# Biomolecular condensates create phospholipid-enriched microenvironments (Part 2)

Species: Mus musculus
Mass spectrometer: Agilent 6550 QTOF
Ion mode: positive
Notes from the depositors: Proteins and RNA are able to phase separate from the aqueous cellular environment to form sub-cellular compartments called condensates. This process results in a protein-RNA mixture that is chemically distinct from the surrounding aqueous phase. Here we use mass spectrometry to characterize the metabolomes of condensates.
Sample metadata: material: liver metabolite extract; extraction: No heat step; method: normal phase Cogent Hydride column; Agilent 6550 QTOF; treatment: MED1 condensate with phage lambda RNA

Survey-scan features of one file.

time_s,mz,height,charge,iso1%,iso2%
71,321.3,1.1e4,-,-,-
71,188.1,9.5e3,-,-,-
71,249.2,9.0e3,-,-,-
71,335.3,8.7e3,-,-,-
71,393.4,7.5e3,-,-,-
72,225.1,3.2e4,-,-,-
72,273.2,3.1e4,-,-,-
72,167.1,3.1e4,-,-,-
72,253.2,3.0e4,-,-,-
72,339.3,3.0e4,-,-,-
72,301.2,2.9e4,1,31,-
72,244.2,2.9e4,-,-,-
72,237.2,2.8e4,-,-,-
72,288.2,2.8e4,-,-,-
72,397.4,2.7e4,-,-,-
72,215.1,2.6e4,-,-,-
72,251.2,2.6e4,-,-,-
72,399.3,2.4e4,1,38,-
72,397.3,2.4e4,-,-,-
72,199.1,2.3e4,-,-,-
72,111.0,2.3e4,-,-,-
72,179.1,2.1e4,-,-,-
72,137.1,2.1e4,-,-,-
72,430.4,2.1e4,-,-,-
72,139.1,2.0e4,-,-,-
72,155.1,1.8e4,-,-,-
72,284.2,1.8e4,-,-,-
72,237.1,1.5e4,-,-,-
72,316.1,1.4e4,-,-,-
72,481.5,1.4e4,-,-,-
72,409.4,1.4e4,-,-,-
72,165.1,1.2e4,-,-,-
72,383.0,1.0e4,-,-,-
72,163.1,1.0e4,-,-,-
72,510.5,9.4e3,-,-,-
72,159.1,9.2e3,-,-,-
72,306.2,9.2e3,-,-,-
73,211.1,3.5e4,-,-,-
73,316.3,3.4e4,-,-,-
73,356.3,3.3e4,-,-,-
73,388.3,3.3e4,-,-,-
73,223.2,3.3e4,-,-,-
73,345.1,2.9e4,-,-,-
73,225.2,2.9e4,-,-,-
73,97.1,2.9e4,-,-,-
73,274.2,2.8e4,-,-,-
73,750.3,2.7e4,-,-,-
73,845.3,2.7e4,1,46,-
73,169.1,2.5e4,-,-,-
73,211.2,2.4e4,-,-,-
73,295.2,2.4e4,-,-,-
73,411.4,2.3e4,-,-,-
73,413.4,2.1e4,-,-,-
73,999.6,2.1e4,-,-,-
73,482.4,2.1e4,-,-,-
73,367.4,2.0e4,-,-,-
73,792.4,2.0e4,-,-,-
73,265.2,1.9e4,-,-,-
73,412.4,1.7e4,-,-,-
73,239.1,1.7e4,-,-,-
73,295.3,1.7e4,-,-,-
73,335.2,1.6e4,-,-,-
73,395.4,1.6e4,-,-,-
73,453.4,1.6e4,-,-,-
73,323.3,1.6e4,-,-,-
73,260.2,1.6e4,-,-,-
73,258.2,1.4e4,-,-,-
73,151.1,1.4e4,-,-,-
73,141.1,1.4e4,-,-,-
73,171.1,1.3e4,-,-,-
73,209.1,1.3e4,-,-,-
73,290.2,1.2e4,-,-,-
73,468.4,1.1e4,-,-,-
73,115.1,1.1e4,-,-,-
73,125.1,1.1e4,-,-,-
73,186.1,9.2e3,-,-,-
73,155.1,9.0e3,-,-,-
73,479.5,8.3e3,-,-,-
73,382.4,7.6e3,-,-,-
74,267.2,2.5e4,-,-,-
74,279.2,2.0e4,-,-,-
74,183.1,1.4e4,-,-,-
74,216.1,1.3e4,-,-,-
74,522.3,1.2e4,-,-,-
74,169.1,1.2e4,-,-,-
74,437.4,1.1e4,-,-,-
74,359.3,9.8e3,-,-,-
74,114.1,9.5e3,-,-,-
74,247.2,9.1e3,-,-,-
76,914.4,3.5e4,1,64,-
76,901.3,2.7e4,-,-,-
77,219.2,1.3e4,-,-,-
77,658.5,1.2e4,-,-,-
77,773.6,1.1e4,-,-,-
78,607.4,1.4e4,-,-,-
78,634.5,1.2e4,-,-,-
78,751.4,1.0e4,-,-,-
78,660.5,6.6e3,-,-,-
79,923.3,3.1e4,1,54,-
79,586.4,1.9e4,1,52,-
79,636.6,9.0e3,-,-,-
79,1201.4,7.5e3,-,-,-
79,694.5,6.1e3,-,-,-
80,930.4,2.3e4,1,59,-
80,475.3,2.3e4,1,38,-
80,569.4,2.0e4,-,-,-
80,1152.4,1.9e4,1,59,-
80,419.3,1.7e4,-,-,-
80,610.5,1.5e4,-,-,-
80,604.5,1.4e4,-,-,-
80,463.3,1.3e4,-,-,-
80,695.4,1.3e4,-,-,-
80,583.4,1.0e4,-,-,-
80,569.4,8.9e3,-,-,-
80,540.4,8.4e3,-,-,-
80,916.4,8.0e3,-,-,-
81,381.3,3.0e4,-,-,-
81,414.4,1.8e4,-,-,-
81,426.4,1.6e4,-,-,-
81,423.4,1.5e4,-,-,-
81,428.4,1.5e4,-,-,-
81,363.3,1.4e4,-,-,-
81,429.4,1.4e4,-,-,-
81,385.3,1.3e4,-,-,-
81,583.4,1.2e4,-,-,-
81,442.4,1.2e4,-,-,-
81,430.4,1.0e4,-,-,-
82,91.1,3.4e4,-,-,-
82,263.2,3.0e4,-,-,-
82,279.2,3.0e4,-,-,-
82,205.1,2.4e4,-,-,-
82,337.3,2.3e4,-,-,-
82,367.3,2.2e4,-,-,-
82,370.3,2.0e4,-,-,-
82,309.2,2.0e4,-,-,-
82,351.2,1.9e4,-,-,-
82,472.3,1.4e4,-,-,-
82,358.3,1.3e4,-,-,-
82,384.3,1.3e4,-,-,-
82,427.4,1.1e4,-,-,-
82,412.3,1.1e4,-,-,-
82,483.4,1.0e4,-,-,-
83,467.3,3.1e4,-,-,-
83,279.2,2.9e4,-,-,-
83,370.3,2.6e4,-,-,-
83,149.1,2.5e4,-,-,-
83,221.1,1.9e4,-,-,-
84,684.6,2.7e4,-,-,-
85,427.2,2.3e4,-,-,-
86,398.2,3.0e4,-,-,-
86,728.6,2.5e4,-,-,-
88,321.3,2.3e4,-,-,-
88,408.3,2.2e4,-,-,-
88,123.1,2.2e4,-,-,-
88,312.3,2.1e4,-,-,-
88,207.1,2.0e4,-,-,-
88,215.2,1.9e4,-,-,-
88,240.2,1.9e4,-,-,-
88,206.2,1.7e4,-,-,-
88,323.3,1.6e4,-,-,-
89,511.2,3.2e4,-,-,-
89,266.2,2.7e4,-,-,-
89,673.7,2.2e4,-,-,-
89,335.2,1.9e4,-,-,-
89,319.2,1.6e4,-,-,-
89,93.1,1.4e4,-,-,-
90,216.2,2.8e4,-,-,-
90,212.2,2.7e4,-,-,-
90,195.1,2.4e4,-,-,-
90,595.5,2.4e4,-,-,-
90,378.3,2.3e4,-,-,-
90,326.3,2.2e4,-,-,-
90,330.3,2.0e4,-,-,-
90,721.5,1.8e4,1,58,-
90,258.2,1.7e4,-,-,-
90,251.2,1.6e4,-,-,-
90,142.1,1.4e4,-,-,-
90,314.2,1.4e4,-,-,-
90,260.2,1.3e4,-,-,-
90,249.2,1.1e4,-,-,-
91,518.3,3.6e4,1,36,-
91,267.1,3.5e4,-,-,-
91,283.2,2.9e4,-,-,-
91,188.1,2.5e4,-,-,-
91,446.3,2.4e4,-,-,-
91,411.4,2.1e4,-,-,-
91,464.4,1.8e4,-,-,-
91,286.2,1.7e4,-,-,-
91,346.2,1.6e4,-,-,-
91,531.3,1.2e4,-,-,-
92,324.3,2.7e4,-,-,-
92,308.2,2.4e4,-,-,-
92,398.4,1.8e4,-,-,-
92,135.1,1.6e4,-,-,-
92,179.1,1.5e4,-,-,-
92,332.3,1.4e4,-,-,-
92,265.2,1.4e4,-,-,-
93,281.3,3.3e4,-,-,-
93,239.2,2.9e4,-,-,-
93,342.3,2.5e4,-,-,-
93,237.2,2.5e4,-,-,-
93,225.1,2.5e4,-,-,-
93,329.2,2.3e4,-,-,-
93,238.2,2.3e4,-,-,-
93,414.3,2.1e4,-,-,-
93,367.3,2.0e4,-,-,-
93,260.2,1.9e4,-,-,-
93,191.2,1.9e4,-,-,-
93,287.2,1.8e4,-,-,-
93,119.1,1.8e4,-,-,-
93,141.1,1.6e4,-,-,-
93,392.3,1.6e4,-,-,-
93,298.2,1.4e4,-,-,-
93,309.2,1.4e4,-,-,-
93,122.1,1.3e4,-,-,-
93,333.1,1.3e4,-,-,-
93,323.3,1.2e4,-,-,-
93,165.1,1.1e4,-,-,-
93,442.4,1.1e4,-,-,-
94,303.2,3.6e4,1,29,-
94,433.3,3.3e4,-,-,-
94,97.1,3.2e4,-,-,-
94,330.3,2.9e4,-,-,-
94,223.2,2.8e4,-,-,-
94,408.4,2.7e4,-,-,-
94,328.3,2.6e4,-,-,-
94,356.3,2.5e4,-,-,-
94,328.3,2.4e4,-,-,-
94,290.2,2.3e4,-,-,-
94,315.3,2.3e4,-,-,-
94,253.2,2.2e4,-,-,-
94,325.3,2.2e4,-,-,-
94,153.1,2.1e4,-,-,-
94,384.3,1.9e4,-,-,-
94,400.3,1.9e4,-,-,-
94,385.3,1.8e4,-,-,-
94,137.1,1.8e4,-,-,-
94,111.1,1.8e4,-,-,-
94,267.2,1.7e4,-,-,-
94,409.4,1.6e4,-,-,-
94,345.1,1.6e4,-,-,-
94,332.1,1.6e4,-,-,-
94,426.4,1.6e4,-,-,-
94,414.4,1.6e4,-,-,-
94,273.2,1.5e4,-,-,-
94,323.3,1.5e4,-,-,-
94,427.4,1.4e4,-,-,-
94,309.2,1.4e4,-,-,-
94,278.2,1.4e4,-,-,-
94,318.2,1.4e4,-,-,-
94,139.1,1.4e4,-,-,-
94,429.3,1.4e4,-,-,-
94,111.0,1.4e4,-,-,-
94,121.1,1.3e4,-,-,-
94,125.1,1.3e4,-,-,-
94,139.1,1.3e4,-,-,-
94,115.1,1.3e4,-,-,-
94,221.2,1.3e4,-,-,-
94,295.3,1.2e4,-,-,-
94,259.2,1.2e4,-,-,-
94,332.2,1.2e4,-,-,-
94,232.2,1.2e4,-,-,-
94,86.1,1.1e4,-,-,-
94,171.1,1.0e4,-,-,-
95,429.4,3.5e4,-,-,-
95,314.3,3.1e4,-,-,-
95,300.3,2.7e4,-,-,-
95,428.4,2.5e4,-,-,-
95,382.3,2.3e4,-,-,-
95,301.2,2.2e4,-,-,-
95,131.1,2.2e4,-,-,-
95,270.2,2.2e4,-,-,-
95,251.2,2.1e4,-,-,-
95,383.4,2.0e4,-,-,-
95,179.1,1.8e4,-,-,-
95,416.3,1.8e4,-,-,-
95,316.2,1.8e4,-,-,-
95,155.1,1.8e4,-,-,-
95,268.2,1.7e4,-,-,-
95,235.2,1.6e4,-,-,-
95,399.3,1.6e4,-,-,-
95,301.2,1.5e4,-,-,-
95,265.2,1.5e4,-,-,-
95,259.2,1.4e4,-,-,-
95,185.1,1.3e4,-,-,-
95,318.2,1.3e4,-,-,-
95,398.3,1.2e4,-,-,-
95,426.4,1.0e4,-,-,-
95,185.2,9.4e3,-,-,-
96,381.3,2.8e4,-,-,-
96,450.4,2.6e4,-,-,-
96,342.1,2.4e4,-,-,-
96,276.2,2.2e4,-,-,-
96,397.3,2.2e4,-,-,-
96,169.1,2.0e4,-,-,-
96,363.3,1.8e4,-,-,-
96,403.3,1.1e4,-,-,-
96,292.2,9.6e3,-,-,-
97,384.0,3.5e4,-,-,-
97,415.3,3.2e4,-,-,-
97,277.2,1.0e4,-,-,-
98,335.3,2.4e4,-,-,-
98,419.1,2.1e4,-,-,-
98,263.2,2.1e4,-,-,-
98,264.2,1.1e4,-,-,-
98,490.4,1.0e4,-,-,-
98,441.4,9.8e3,-,-,-
98,383.4,9.3e3,-,-,-
99,388.3,2.8e4,-,-,-
99,357.3,2.6e4,-,-,-
99,471.3,2.5e4,-,-,-
99,637.3,2.3e4,-,-,-
99,240.2,2.0e4,-,-,-
99,403.3,1.8e4,-,-,-
99,197.2,1.8e4,-,-,-
99,475.3,1.6e4,-,-,-
99,279.2,1.5e4,-,-,-
99,904.4,1.5e4,-,-,-
99,458.4,1.2e4,-,-,-
100,268.0,2.7e4,-,-,-
100,473.3,2.6e4,-,-,-
100,183.1,2.5e4,-,-,-
100,455.3,1.5e4,-,-,-
100,316.3,1.4e4,-,-,-
100,265.0,1.2e4,-,-,-
100,217.1,1.1e4,-,-,-
101,453.4,2.7e4,-,-,-
101,549.4,1.9e4,-,-,-
101,331.3,1.7e4,-,-,-
101,537.1,1.6e4,-,-,-
101,419.3,1.4e4,-,-,-
102,556.3,2.8e4,-,-,-
102,383.3,2.7e4,-,-,-
102,399.3,2.6e4,-,-,-
102,413.3,2.2e4,-,-,-
102,443.3,2.2e4,-,-,-
102,592.2,1.5e4,-,-,-
103,496.3,3.1e4,-,-,-
103,473.3,1.9e4,-,-,-
104,869.4,2.9e4,-,-,-
104,628.5,2.1e4,-,-,-
105,664.5,2.4e4,-,-,-
106,329.2,2.9e4,-,-,-
106,187.1,1.9e4,-,-,-
108,315.2,2.4e4,-,-,-
108,118.1,2.3e4,-,-,-
111,100.1,2.4e4,-,-,-
111,931.2,2.2e4,-,-,-
112,644.5,3.0e4,-,-,-
112,722.5,2.5e4,-,-,-
113,333.1,2.9e4,-,-,-
115,329.3,2.6e4,-,-,-
116,304.1,2.1e4,-,-,-
116,637.3,1.9e4,-,-,-
116,318.2,1.9e4,-,-,-
117,315.2,3.2e4,-,-,-
118,97.1,2.0e4,-,-,-
118,200.1,1.9e4,-,-,-
118,655.3,1.8e4,-,-,-
120,300.3,2.4e4,-,-,-
120,167.1,2.4e4,-,-,-
120,383.4,2.2e4,-,-,-
120,628.5,2.0e4,-,-,-
120,153.1,1.5e4,-,-,-
121,301.2,3.4e4,-,-,-
121,344.3,2.7e4,-,-,-
121,360.3,2.5e4,-,-,-
121,332.2,2.2e4,-,-,-
121,256.2,1.6e4,-,-,-
121,281.2,1.5e4,-,-,-
121,887.6,1.5e4,-,-,-
122,371.3,2.8e4,-,-,-
122,358.3,2.6e4,-,-,-
122,369.3,2.6e4,-,-,-
122,260.2,2.4e4,-,-,-
122,328.3,2.4e4,-,-,-
122,357.3,2.3e4,-,-,-
122,253.2,2.2e4,-,-,-
122,273.2,2.0e4,-,-,-
122,232.2,1.7e4,-,-,-
122,229.2,1.5e4,-,-,-
123,243.2,3.4e4,-,-,-
123,237.1,3.3e4,-,-,-
123,343.3,3.2e4,-,-,-
123,370.3,3.0e4,-,-,-
123,314.3,2.7e4,-,-,-
123,243.2,2.6e4,-,-,-
123,276.2,2.5e4,-,-,-
123,300.3,2.5e4,-,-,-
123,356.3,2.1e4,-,-,-
123,259.2,2.0e4,-,-,-
123,239.2,2.0e4,-,-,-
123,291.2,1.9e4,-,-,-
123,353.3,1.8e4,-,-,-
123,400.3,1.8e4,-,-,-
123,215.1,1.8e4,-,-,-
123,274.2,1.8e4,-,-,-
123,385.3,1.7e4,-,-,-
124,327.3,3.3e4,-,-,-
124,330.3,3.1e4,-,-,-
